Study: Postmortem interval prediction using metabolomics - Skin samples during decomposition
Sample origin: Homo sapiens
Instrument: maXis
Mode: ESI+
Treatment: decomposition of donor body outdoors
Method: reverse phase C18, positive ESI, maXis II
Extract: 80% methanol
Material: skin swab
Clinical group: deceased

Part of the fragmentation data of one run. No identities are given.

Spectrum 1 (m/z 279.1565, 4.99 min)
> 95.088 10
> 125.117 12
> 149.023 14
> 173.130 11
> 233.133 12
> 233.196 14
> 237.156 11
> 261.177 10
> 277.213 11
> 279.154 100

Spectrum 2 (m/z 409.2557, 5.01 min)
> 99.045 8
> 107.094 6
> 183.100 9
> 195.102 6
> 269.103 6
> 275.197 6
> 308.159 5
> 393.252 9
> 407.244 16
> 409.258 100

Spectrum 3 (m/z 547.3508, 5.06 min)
> 233.079 17
> 261.114 8
> 335.223 8
> 337.105 100
> 338.115 18
> 387.241 10
> 529.327 10
> 545.274 11
> 545.303 13
> 545.351 12

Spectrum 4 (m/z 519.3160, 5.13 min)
> 101.061 19
> 201.115 21
> 215.122 18
> 287.193 21
> 415.233 73
> 416.235 18
> 501.305 100
> 502.311 25
> 517.299 41
> 519.309 60

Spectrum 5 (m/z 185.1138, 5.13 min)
> 109.062 4
> 116.987 4
> 127.150 13
> 144.003 3
> 163.026 5
> 167.147 5
> 170.067 4
> 185.115 100

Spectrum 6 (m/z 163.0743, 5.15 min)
> 89.043 21
> 105.035 93
> 107.074 19
> 135.073 21
> 163.072 100

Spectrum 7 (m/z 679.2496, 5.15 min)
> 335.220 7
> 337.104 48
> 338.110 11
> 353.227 4
> 365.136 100
> 365.195 6
> 366.140 25
> 367.150 4
> 677.331 5
> 677.408 7

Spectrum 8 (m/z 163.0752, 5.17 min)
> 101.096 6
> 105.027 29
> 105.059 10
> 107.074 26
> 140.062 9
> 163.072 100

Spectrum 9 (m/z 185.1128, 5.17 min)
> 95.080 6
> 99.043 8
> 123.079 10
> 127.154 9
> 161.080 6
> 167.143 8
> 177.980 11
> 185.113 100

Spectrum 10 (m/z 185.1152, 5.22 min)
> 153.023 13
> 161.973 12
> 167.125 12
> 170.055 14
> 185.114 100

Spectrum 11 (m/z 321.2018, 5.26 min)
> 95.079 5
> 109.066 5
> 127.116 5
> 192.111 5
> 259.172 9
> 301.120 5
> 305.148 5
> 319.152 7
> 319.192 5
> 321.202 100

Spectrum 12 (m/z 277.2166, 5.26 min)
> 95.050 59
> 109.098 57
> 127.118 77
> 144.978 51
> 149.094 100
> 163.146 59
> 177.166 50
> 201.137 47
> 245.119 64
> 259.061 47

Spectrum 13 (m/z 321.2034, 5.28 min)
> 177.075 6
> 202.099 6
> 236.127 6
> 259.141 9
> 259.166 21
> 281.069 6
> 292.145 8
> 302.149 6
> 319.193 14
> 321.201 100

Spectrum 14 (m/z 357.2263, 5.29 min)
> 157.086 14
> 163.073 30
> 175.106 13
> 179.024 24
> 179.070 40
> 338.229 20
> 340.259 14
> 355.168 15
> 355.291 55
> 357.223 100

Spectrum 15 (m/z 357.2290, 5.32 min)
> 163.056 48
> 163.080 100
> 175.123 31
> 179.072 32
> 191.191 23
> 195.137 25
> 263.084 24
> 355.197 24
> 355.251 28
> 357.229 49

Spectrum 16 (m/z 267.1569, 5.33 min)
> 89.063 6
> 121.097 5
> 151.109 5
> 155.069 5
> 191.147 8
> 209.128 5
> 227.216 6
> 265.123 5
> 265.250 5
> 267.155 100

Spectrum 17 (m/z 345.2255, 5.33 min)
> 95.085 11
> 105.037 20
> 137.100 13
> 139.119 13
> 163.076 100
> 164.074 24
> 187.093 15
> 189.113 29
> 201.114 28
> 230.199 10

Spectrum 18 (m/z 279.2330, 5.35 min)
> 81.073 28
> 117.070 28
> 141.132 45
> 196.123 29
> 233.223 40
> 234.180 27
> 235.034 28
> 261.221 53
> 263.167 31
> 279.236 100

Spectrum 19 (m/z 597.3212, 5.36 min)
> 193.125 19
> 231.117 13
> 281.181 17
> 335.174 13
> 413.242 14
> 563.364 13
> 579.318 18
> 594.352 13
> 595.328 100
> 597.322 97

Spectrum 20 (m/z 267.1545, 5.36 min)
> 165.099 8
> 165.132 10
> 168.144 7
> 191.096 8
> 203.176 11
> 215.038 9
> 248.142 8
> 249.198 9
> 251.213 7
> 267.157 100

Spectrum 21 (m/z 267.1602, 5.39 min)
> 99.081 86
> 155.146 65
> 161.123 64
> 193.163 84
> 222.197 71
> 233.118 63
> 235.128 95
> 237.181 66
> 238.130 78
> 249.183 100

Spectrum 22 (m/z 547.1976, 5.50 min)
> 233.075 21
> 289.080 3
> 336.777 3
> 337.104 100
> 337.207 3
> 338.109 21
> 339.115 4
> 344.230 3
> 531.311 3
> 545.325 9

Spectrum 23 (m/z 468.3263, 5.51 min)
> 107.080 17
> 261.086 22
> 267.129 22
> 296.197 17
> 321.210 16
> 337.104 16
> 433.281 19
> 451.237 23
> 451.302 26
> 468.328 100

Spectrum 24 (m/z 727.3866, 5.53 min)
> 227.125 4
> 233.075 4
> 337.101 17
> 411.233 97
> 412.242 31
> 413.238 10
> 724.426 5
> 724.493 4
> 725.381 7
> 727.384 100

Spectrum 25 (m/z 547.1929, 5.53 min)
> 163.074 4
> 233.075 12
> 234.080 4
> 277.148 3
> 293.073 3
> 337.101 100
> 338.076 7
> 338.108 22
> 545.274 4
> 545.328 14

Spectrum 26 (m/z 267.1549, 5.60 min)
> 111.083 12
> 114.096 10
> 125.055 11
> 165.138 10
> 195.147 11
> 203.180 16
> 205.200 11
> 225.142 12
> 249.139 23
> 267.156 100

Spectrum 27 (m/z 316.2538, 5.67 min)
> 95.079 2
> 105.032 7
> 121.103 2
> 141.126 2
> 149.060 100
> 150.064 13
> 187.141 2
> 261.222 3
> 279.230 11
> 297.240 3

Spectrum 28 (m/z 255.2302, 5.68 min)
> 95.088 39
> 121.104 44
> 149.136 30
> 185.155 41
> 195.175 36
> 200.188 30
> 219.210 56
> 220.217 33
> 237.214 100
> 255.227 74

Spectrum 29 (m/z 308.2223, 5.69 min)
> 99.067 28
> 109.101 31
> 189.159 29
> 191.111 25
> 192.141 57
> 290.194 65
> 290.214 100
> 291.180 51
> 291.269 23
> 306.132 24

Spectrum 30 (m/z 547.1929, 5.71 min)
> 233.066 12
> 255.236 11
> 335.205 7
> 337.033 9
> 337.102 100
> 338.034 6
> 338.102 20
> 433.250 5
> 545.275 6
> 545.347 28

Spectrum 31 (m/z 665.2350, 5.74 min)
> 163.078 5
> 335.214 5
> 337.007 4
> 337.103 85
> 338.105 21
> 351.121 100
> 352.120 24
> 354.224 3
> 663.318 4
> 663.421 4

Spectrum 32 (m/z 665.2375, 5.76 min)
> 337.028 6
> 337.104 100
> 338.106 16
> 351.121 90
> 352.125 25
> 353.197 6
> 365.140 7
> 663.295 5
> 663.350 5
> 663.420 13

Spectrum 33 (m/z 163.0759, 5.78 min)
> 105.036 29
> 107.074 8
> 163.077 100

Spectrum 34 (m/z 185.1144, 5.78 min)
> 126.132 16
> 150.137 23
> 167.071 14
> 181.114 13
> 185.117 100

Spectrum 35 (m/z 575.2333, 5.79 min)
> 227.112 7
> 261.113 63
> 267.152 7
> 275.128 8
> 337.107 100
> 338.109 25
> 340.118 7
> 365.131 47
> 366.126 8
> 556.327 7

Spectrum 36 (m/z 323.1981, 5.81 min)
> 137.001 47
> 151.956 10
> 211.070 39
> 249.135 12
> 267.100 17
> 267.137 100
> 281.171 17
> 321.133 11
> 321.191 17
> 323.194 100

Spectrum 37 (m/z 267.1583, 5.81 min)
> 98.986 24
> 121.100 8
> 155.044 16
> 173.119 8
> 201.029 8
> 211.081 17
> 223.131 8
> 249.165 11
> 251.204 8
> 267.156 100

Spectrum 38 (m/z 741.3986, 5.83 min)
> 165.091 3
> 227.119 5
> 345.169 3
> 415.182 3
> 425.228 3
> 708.446 3
> 738.420 3
> 739.361 4
> 739.412 4
> 741.401 100

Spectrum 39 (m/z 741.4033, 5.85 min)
> 189.113 21
> 227.127 39
> 415.231 26
> 417.120 15
> 433.242 14
> 451.226 22
> 555.354 22
> 739.352 24
> 739.438 44
> 741.410 100

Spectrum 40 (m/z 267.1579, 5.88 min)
> 95.084 46
> 97.090 36
> 173.155 45
> 185.139 45
> 221.076 37
> 221.110 44
> 225.043 45
> 249.139 100
> 251.201 60
> 265.136 45

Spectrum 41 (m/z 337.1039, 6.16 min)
> 83.088 5
> 99.075 4
> 109.098 4
> 163.076 4
> 164.063 4
> 220.136 4
> 237.069 4
> 318.252 4
> 335.222 14
> 337.100 100

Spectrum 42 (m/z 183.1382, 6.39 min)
> 95.087 6
> 97.033 5
> 113.060 7
> 165.085 6
> 170.058 5
> 183.135 100

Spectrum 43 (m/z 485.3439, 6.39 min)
> 113.133 6
> 133.091 6
> 177.111 8
> 221.138 7
> 267.140 7
> 277.220 9
> 295.223 13
> 384.198 6
> 451.338 7
> 485.343 100

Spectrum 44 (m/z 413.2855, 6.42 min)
> 109.062 8
> 129.072 6
> 255.216 11
> 277.187 6
> 375.291 5
> 397.298 5
> 411.278 7
> 411.319 13
> 411.356 53
> 413.288 100

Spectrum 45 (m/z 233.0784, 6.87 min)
> 233.023 11
> 233.083 100

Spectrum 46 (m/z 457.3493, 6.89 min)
> 189.161 2
> 207.155 3
> 207.173 4
> 215.145 2
> 229.159 2
> 247.168 2
> 437.345 2
> 441.331 2
> 455.347 16
> 457.347 100

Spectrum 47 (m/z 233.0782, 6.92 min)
> 175.137 4
> 233.079 100

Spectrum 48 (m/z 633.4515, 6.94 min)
> 261.111 2
> 317.119 2
> 337.066 3
> 337.101 6
> 339.253 2
> 630.232 4
> 631.213 2
> 631.259 2
> 631.418 13
> 633.452 100

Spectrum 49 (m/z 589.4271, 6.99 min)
> 189.063 2
> 381.251 2
> 411.352 3
> 551.344 2
> 555.392 2
> 571.360 2
> 574.424 2
> 587.343 4
> 587.399 5
> 589.426 100

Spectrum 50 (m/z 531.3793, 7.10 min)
> 115.077 10
> 117.089 9
> 175.135 9
> 176.139 7
> 233.071 7
> 319.224 6
> 493.325 8
> 529.346 23
> 529.375 25
> 531.378 100

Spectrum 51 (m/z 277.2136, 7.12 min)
> 95.087 15
> 96.038 9
> 107.093 10
> 145.030 10
> 163.153 13
> 207.126 12
> 217.118 10
> 235.174 10
> 275.213 12
> 277.212 100

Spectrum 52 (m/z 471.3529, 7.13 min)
> 188.059 39
> 189.113 100
> 239.169 47
> 384.329 47
> 407.337 43
> 433.283 42
> 452.337 39
> 453.334 95
> 454.355 39
> 469.344 64

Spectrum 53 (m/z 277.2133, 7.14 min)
> 79.053 98
> 259.207 100

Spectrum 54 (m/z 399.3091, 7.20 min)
> 85.104 6
> 172.053 5
> 175.093 4
> 183.141 5
> 271.096 5
> 315.251 5
> 382.354 4
> 397.290 12
> 397.329 5
> 399.312 100

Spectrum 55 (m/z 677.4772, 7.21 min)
> 160.119 2
> 320.209 3
> 337.101 41
> 338.051 3
> 338.115 4
> 365.135 83
> 366.138 16
> 674.365 2
> 675.448 5
> 677.474 100

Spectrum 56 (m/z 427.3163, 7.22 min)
> 107.054 50
> 128.078 41
> 171.105 48
> 182.990 54
> 187.107 41
> 249.225 46
> 311.228 46
> 327.191 44
> 381.318 100
> 425.307 56

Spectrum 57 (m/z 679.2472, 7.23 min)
> 237.139 3
> 337.105 61
> 338.098 9
> 339.103 6
> 365.132 100
> 366.135 24
> 367.143 5
> 676.490 3
> 677.283 4
> 677.480 54

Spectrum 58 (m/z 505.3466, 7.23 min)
> 215.086 4
> 221.171 4
> 250.268 3
> 263.109 3
> 467.286 3
> 502.277 4
> 502.331 6
> 502.382 10
> 503.356 7
> 505.345 100

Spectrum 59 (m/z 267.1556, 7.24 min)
> 97.066 8
> 201.979 10
> 213.114 8
> 249.145 12
> 265.150 8
> 267.152 100

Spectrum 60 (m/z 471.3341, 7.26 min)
> 161.129 15
> 191.174 12
> 221.155 12
> 227.129 11
> 315.151 7
> 383.291 8
> 411.324 25
> 455.321 8
> 469.339 11
> 471.328 100
